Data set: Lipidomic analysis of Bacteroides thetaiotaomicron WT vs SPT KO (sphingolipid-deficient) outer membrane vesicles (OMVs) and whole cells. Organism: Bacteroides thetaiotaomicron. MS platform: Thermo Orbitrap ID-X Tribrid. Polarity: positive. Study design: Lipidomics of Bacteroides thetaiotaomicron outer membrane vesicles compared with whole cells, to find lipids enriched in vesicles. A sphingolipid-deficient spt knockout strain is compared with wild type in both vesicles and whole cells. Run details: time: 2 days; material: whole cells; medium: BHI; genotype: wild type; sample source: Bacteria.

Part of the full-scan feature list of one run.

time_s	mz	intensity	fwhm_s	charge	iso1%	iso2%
521	677.409	1.3e5	7	1	45	-
521	726.505	1.2e5	5	1	40	-
521	859.606	6.6e4	6	-	-	-
521	575.341	4.0e5	5	1	37	11
521	519.439	2.5e5	2	1	31	-
521	696.650	8.0e4	4	1	49	-
521	591.439	7.6e4	4	1	38	-
521	537.536	3.3e5	3	1	39	-
521	618.543	1.7e5	3	1	38	-
521	535.472	1.4e5	7	-	-	-
521	596.561	8.2e4	3	1	47	-
521	993.773	7.1e4	3	1	61	-
522	590.548	1.3e5	2	1	34	-
523	568.566	1.4e5	3	1	39	-
523	1115.817	7.9e4	9	1	89	-
523	644.525	1.1e5	3	1	53	-
524	672.454	9.3e4	19	-	-	-
524	996.792	8.5e4	10	-	-	-
524	1115.940	4.0e5	5	1	69	30
524	683.557	2.1e5	3	1	37	11
524	1125.924	8.8e4	4	1	100	68
525	529.462	1.6e5	3	-	-	-
525	585.449	1.2e5	2	1	43	-
525	558.489	9.1e4	2	-	-	-
525	984.783	7.7e4	10	-	-	-
526	609.485	2.6e5	2	1	42	-
526	983.780	2.9e5	11	-	-	-
526	1149.961	2.4e5	3	1	102	40
526	850.252	1.5e5	3	1	81	92
526	610.541	8.8e4	3	-	-	-
527	604.530	1.7e5	3	1	44	-
527	743.410	1.0e5	3	-	-	-
527	735.411	9.4e4	3	-	-	-
527	803.399	9.2e4	3	-	-	-
527	709.388	8.1e4	3	-	-	-
527	643.429	7.3e4	4	-	-	-
527	814.372	6.9e4	3	-	-	-
527	691.598	6.7e4	2	-	-	-
527	837.397	6.6e4	4	-	-	-
527	631.452	4.6e5	3	1	36	-
527	976.818	2.6e5	3	1	63	30
527	769.409	2.1e5	3	1	47	-
527	811.397	2.1e5	3	1	50	-
527	729.394	1.9e5	3	1	44	-
527	879.385	1.3e5	3	-	-	-
527	710.413	1.1e5	3	-	-	-
527	865.369	1.1e5	3	1	56	-
527	570.386	1.1e5	20	-	-	-
527	721.454	9.2e4	2	-	-	-
527	1171.926	7.9e4	2	-	-	-
527	275.985	7.1e4	3	-	-	-
527	684.472	6.7e4	2	-	-	-
527	901.340	6.6e4	3	-	-	-
527	707.438	4.5e5	3	1	38	8
527	1119.914	3.6e5	3	1	68	25
527	755.393	2.4e5	3	1	41	-
527	761.410	2.1e5	3	1	51	-
527	572.525	2.1e5	3	1	38	-
527	797.382	2.0e5	3	1	43	-
527	775.426	1.6e5	3	1	43	-
527	648.443	1.3e5	4	1	62	-
527	1165.911	1.2e5	2	1	68	-
527	873.368	9.9e4	2	-	-	-
527	586.540	9.5e4	2	-	-	-
527	699.439	8.4e4	3	-	-	-
527	1084.969	7.5e4	3	1	90	-
527	813.347	7.3e4	3	-	-	-
527	723.404	6.6e4	2	-	-	-
527	730.539	6.6e4	2	-	-	-
528	642.425	1.3e5	3	-	-	-
528	995.789	1.2e5	10	-	-	-
528	712.573	1.7e5	3	1	56	-
528	662.512	7.1e4	2	-	-	-
529	1109.930	7.0e4	2	1	72	-
530	569.454	7.1e4	4	-	-	-
530	613.480	8.0e4	6	1	58	-
531	637.481	4.1e5	3	1	45	9
531	632.525	2.4e5	2	1	46	11
531	563.491	1.3e5	2	-	-	-
533	575.341	1.3e5	8	1	47	-
534	620.525	4.0e5	3	1	46	7
535	740.521	1.1e5	3	1	37	-
535	456.317	6.6e4	9	-	-	-
535	454.867	1.1e5	9	-	-	-
535	457.272	1.0e5	10	1	32	-
535	450.873	7.9e4	7	-	-	-
536	738.588	1.3e5	3	1	53	-
536	533.454	2.2e5	3	1	28	-
536	455.313	2.0e5	9	-	-	-
536	352.925	9.6e4	281	-	-	-
536	452.870	1.4e5	9	1	16	-
536	553.459	6.7e4	8	-	-	-
537	700.234	7.8e4	2	1	70	34
537	859.606	7.3e4	9	-	-	-
539	549.488	8.7e4	4	1	53	-
539	798.646	7.5e4	3	1	56	-
539	768.635	1.0e5	3	1	43	-
539	790.248	8.1e4	2	1	58	43
540	1143.972	2.2e5	4	1	80	29
541	1009.804	1.1e5	7	1	79	-
541	645.468	4.3e5	2	1	37	-
541	990.834	2.3e5	2	1	54	27
541	811.397	1.9e5	3	1	48	-
541	825.413	1.6e5	3	1	49	-
541	783.424	1.5e5	2	1	49	-
541	743.410	1.4e5	3	1	64	-
541	662.458	1.2e5	3	-	-	-
541	713.456	1.0e5	2	-	-	-
541	1193.942	7.5e4	2	1	89	-
541	887.383	6.6e4	2	-	-	-
541	723.403	6.5e4	2	-	-	-
541	707.439	4.9e5	3	1	42	13
541	721.454	3.2e5	3	1	41	18
541	1147.945	2.4e5	2	1	71	39
541	775.426	2.1e5	3	1	37	-
541	586.541	1.9e5	2	1	39	-
541	789.442	1.5e5	3	1	37	-
541	769.409	1.4e5	2	1	42	-
541	879.385	1.0e5	3	1	41	-
541	757.425	9.8e4	2	1	34	-
541	724.429	9.2e4	3	-	-	-
541	817.414	9.0e4	4	-	-	-
541	578.456	8.8e4	4	-	-	-
541	955.371	8.5e4	2	-	-	-
541	873.368	8.4e4	2	-	-	-
541	749.426	8.3e4	3	-	-	-
541	600.556	8.0e4	2	-	-	-
541	477.369	7.8e4	4	-	-	-
541	1113.000	7.6e4	2	-	-	-
542	656.441	1.3e5	3	-	-	-
542	893.400	7.9e4	3	-	-	-
542	998.798	7.2e4	6	-	-	-
545	768.635	1.5e5	3	1	55	17
545	824.662	8.6e4	3	1	55	-
547	794.651	2.5e5	3	1	54	15
547	634.541	2.6e5	2	1	41	13
548	610.541	2.8e5	3	1	35	11
549	547.470	8.0e4	3	-	-	-
550	565.567	4.5e5	3	1	42	8
552	598.541	4.4e5	3	1	37	9
552	1107.950	2.4e5	3	1	80	31
553	327.289	1.2e5	5	-	-	-
553	1133.967	1.0e5	2	1	90	-
553	420.912	7.1e4	58	-	-	-
553	1009.804	6.5e4	8	-	-	-
553	589.530	3.6e5	3	1	39	-
553	1121.966	3.6e5	2	1	78	30
553	562.519	1.7e5	4	1	34	-
553	966.812	1.1e5	3	1	64	41
553	1078.974	1.0e5	2	1	86	27
555	551.503	1.8e5	6	1	38	-
556	701.410	3.7e5	3	1	52	-
556	1347.882	3.1e5	2	1	95	48
556	1253.943	2.5e5	2	1	85	35
556	1103.744	2.5e5	3	1	67	27
556	1210.951	2.4e5	3	1	98	40
556	694.496	1.0e5	3	-	-	-
556	607.391	9.9e4	2	1	43	-
556	747.406	9.2e4	3	1	57	-
556	1239.927	8.4e4	3	1	93	50
556	1098.789	9.7e4	3	1	72	-
556	1279.834	6.6e4	4	1	101	65
559	924.270	1.3e5	3	1	83	78
559	478.839	7.3e4	96	-	-	-
559	529.462	1.6e5	3	1	44	-
559	551.444	6.9e4	3	1	36	-
562	612.433	1.8e5	17	1	43	-
562	609.422	6.9e4	15	-	-	-
566	612.556	3.6e5	3	1	42	8
568	605.512	4.2e5	3	1	37	8
568	603.417	2.0e5	3	1	48	12
569	600.556	1.4e5	3	1	39	-
569	654.443	7.3e4	14	-	-	-
569	484.856	7.1e4	73	-	-	-
571	659.399	1.1e5	14	1	48	-
573	595.406	8.8e4	17	-	-	-
573	774.254	8.6e4	2	1	50	41
573	334.865	8.4e4	112	-	-	-
573	864.267	6.6e4	2	1	72	60
576	593.598	1.8e5	3	1	39	-
580	717.387	7.8e4	3	-	-	-
581	579.535	8.1e4	3	1	51	-
581	619.527	2.7e5	4	1	39	9
587	998.289	1.2e5	3	1	81	84
588	380.897	7.7e4	150	-	-	-
588	214.918	1.9e5	79	-	-	-
589	312.910	7.5e4	148	-	-	-
591	374.880	8.2e4	171	-	-	-
593	442.868	1.3e5	158	-	-	-
597	940.680	9.8e4	2	1	49	36
597	749.449	1.1e5	17	-	-	-
599	632.406	7.6e4	14	-	-	-
600	631.404	1.6e5	15	-	-	-
601	1232.936	8.5e4	6	-	-	-
603	685.415	3.7e5	4	1	47	12
603	607.566	1.5e5	2	1	33	-
603	642.604	1.0e5	5	1	38	-
605	402.853	7.7e4	108	-	-	-
609	534.326	1.3e5	2	2	73	-
609	1067.645	7.9e4	2	1	65	-
